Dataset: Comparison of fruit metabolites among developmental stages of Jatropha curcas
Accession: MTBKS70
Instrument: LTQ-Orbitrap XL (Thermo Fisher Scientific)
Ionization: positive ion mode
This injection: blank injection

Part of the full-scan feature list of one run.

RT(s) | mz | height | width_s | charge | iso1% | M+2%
353 | 155.143 | 2.9e4 | 32 | - | - | -
353 | 259.079 | 2.8e4 | 26 | - | - | -
353 | 755.063 | 2.7e4 | 38 | - | - | -
353 | 199.223 | 2.1e4 | 49 | - | - | -
355 | 208.985 | 1.9e4 | 11 | - | - | -
355 | 579.269 | 1.7e4 | 13 | - | - | -
355 | 169.086 | 1.7e4 | 49 | - | - | -
355 | 416.953 | 1.5e4 | 17 | - | - | -
357 | 142.932 | 4.0e4 | 11 | - | - | -
357 | 753.065 | 2.6e4 | 88 | - | - | -
357 | 416.702 | 2.6e4 | 11 | - | - | -
357 | 577.093 | 2.5e4 | 32 | - | - | -
357 | 1132.738 | 2.4e4 | 51 | - | - | -
357 | 116.107 | 1.6e4 | 11 | - | - | -
357 | 1081.220 | 1.6e4 | 19 | - | - | -
357 | 191.086 | 1.5e4 | 13 | - | - | -
357 | 577.359 | 1.5e4 | 28 | - | - | -
358 | 104.107 | 3.7e4 | 11 | - | - | -
358 | 198.126 | 1.6e4 | 19 | - | - | -
360 | 148.060 | 2.8e4 | 11 | - | - | -
360 | 309.987 | 2.2e4 | 101 | - | - | -
360 | 100.084 | 1.7e4 | 30 | - | - | -
360 | 102.055 | 1.6e4 | 15 | - | - | -
360 | 413.266 | 1.4e4 | 17 | - | - | -
360 | 221.060 | 1.4e4 | 17 | - | - | -
362 | 553.929 | 3.6e4 | 62 | - | - | -
362 | 198.097 | 2.8e4 | 21 | - | - | -
362 | 199.224 | 2.4e4 | 43 | - | - | -
362 | 378.024 | 1.8e4 | 68 | - | - | -
362 | 822.409 | 1.8e4 | 17 | - | - | -
364 | 251.034 | 4.5e4 | 15 | - | - | -
364 | 415.950 | 3.4e4 | 13 | - | - | -
364 | 221.024 | 3.1e4 | 32 | - | - | -
364 | 183.138 | 2.7e4 | 107 | - | - | -
364 | 131.070 | 2.3e4 | 43 | - | - | -
364 | 108.988 | 1.9e4 | 9 | - | - | -
364 | 130.526 | 1.8e4 | 19 | - | - | -
366 | 152.997 | 2.2e4 | 47 | - | - | -
366 | 577.283 | 1.7e4 | 15 | - | - | -
368 | 376.027 | 1.9e4 | 49 | - | - | -
370 | 235.171 | 3.1e4 | 13 | - | - | -
370 | 151.035 | 2.9e4 | 15 | - | - | -
370 | 188.727 | 2.7e4 | 150 | - | - | -
370 | 235.189 | 2.0e4 | 12 | - | - | -
370 | 199.225 | 2.0e4 | 26 | - | - | -
370 | 300.253 | 1.9e4 | 45 | - | - | -
370 | 577.248 | 1.9e4 | 68 | - | - | -
370 | 284.294 | 1.7e4 | 28 | - | - | -
372 | 826.409 | 3.5e4 | 34 | - | - | -
372 | 1080.552 | 3.2e4 | 43 | - | - | -
372 | 311.001 | 2.0e4 | 17 | - | - | -
372 | 642.274 | 1.8e4 | 21 | - | - | -
372 | 609.259 | 1.7e4 | 21 | - | - | -
372 | 577.114 | 1.5e4 | 15 | - | - | -
374 | 412.452 | 2.4e4 | 13 | - | - | -
374 | 201.148 | 2.2e4 | 55 | - | - | -
374 | 233.096 | 1.5e4 | 21 | - | - | -
374 | 197.117 | 1.4e4 | 25 | - | - | -
376 | 559.253 | 2.7e4 | 28 | - | - | -
376 | 199.021 | 2.1e4 | 34 | - | - | -
376 | 314.305 | 2.1e4 | 43 | - | - | -
376 | 255.195 | 1.9e4 | 71 | - | - | -
376 | 213.073 | 1.8e4 | 53 | - | - | -
376 | 230.175 | 1.8e4 | 26 | - | - | -
376 | 216.159 | 1.5e4 | 21 | - | - | -
377 | 235.176 | 7.2e4 | 47 | - | - | -
377 | 810.890 | 2.4e4 | 28 | - | - | -
377 | 188.706 | 1.6e4 | 19 | - | - | -
377 | 164.066 | 1.4e4 | 32 | - | - | -
379 | 178.037 | 5.1e4 | 94 | - | - | -
379 | 556.607 | 2.7e4 | 32 | 3 | 113 | -
379 | 416.702 | 2.3e4 | 15 | - | - | -
379 | 117.091 | 1.8e4 | 68 | - | - | -
379 | 178.009 | 1.6e4 | 17 | - | - | -
379 | 328.285 | 1.5e4 | 19 | - | - | -
381 | 464.373 | 2.5e4 | 114 | - | - | -
381 | 577.131 | 2.1e4 | 17 | - | - | -
381 | 554.263 | 1.7e4 | 40 | - | - | -
381 | 159.113 | 1.7e4 | 13 | - | - | -
381 | 191.086 | 1.5e4 | 9 | - | - | -
383 | 534.936 | 3.9e4 | 26 | 3 | 81 | -
383 | 129.055 | 1.5e4 | 26 | - | - | -
385 | 236.089 | 7.1e4 | 69 | - | - | -
385 | 151.035 | 3.3e4 | 11 | - | - | -
385 | 158.005 | 3.3e4 | 21 | - | - | -
385 | 193.143 | 2.8e4 | 28 | - | - | -
385 | 235.191 | 2.2e4 | 58 | - | - | -
385 | 152.997 | 1.8e4 | 43 | - | - | -
385 | 309.003 | 1.7e4 | 17 | - | - | -
385 | 202.144 | 1.5e4 | 13 | - | - | -
387 | 821.907 | 3.0e4 | 13 | - | - | -
387 | 580.928 | 2.6e4 | 19 | - | - | -
387 | 415.949 | 1.9e4 | 21 | - | - | -
389 | 163.018 | 7.6e4 | 9 | - | - | -
389 | 360.150 | 6.6e4 | 9 | - | - | -
389 | 1132.738 | 3.2e4 | 34 | - | - | -
389 | 367.081 | 2.9e4 | 8 | - | - | -
389 | 190.144 | 1.7e4 | 21 | - | - | -
390 | 209.042 | 3.3e4 | 13 | - | - | -
390 | 419.191 | 2.9e4 | 83 | 2 | 68 | -
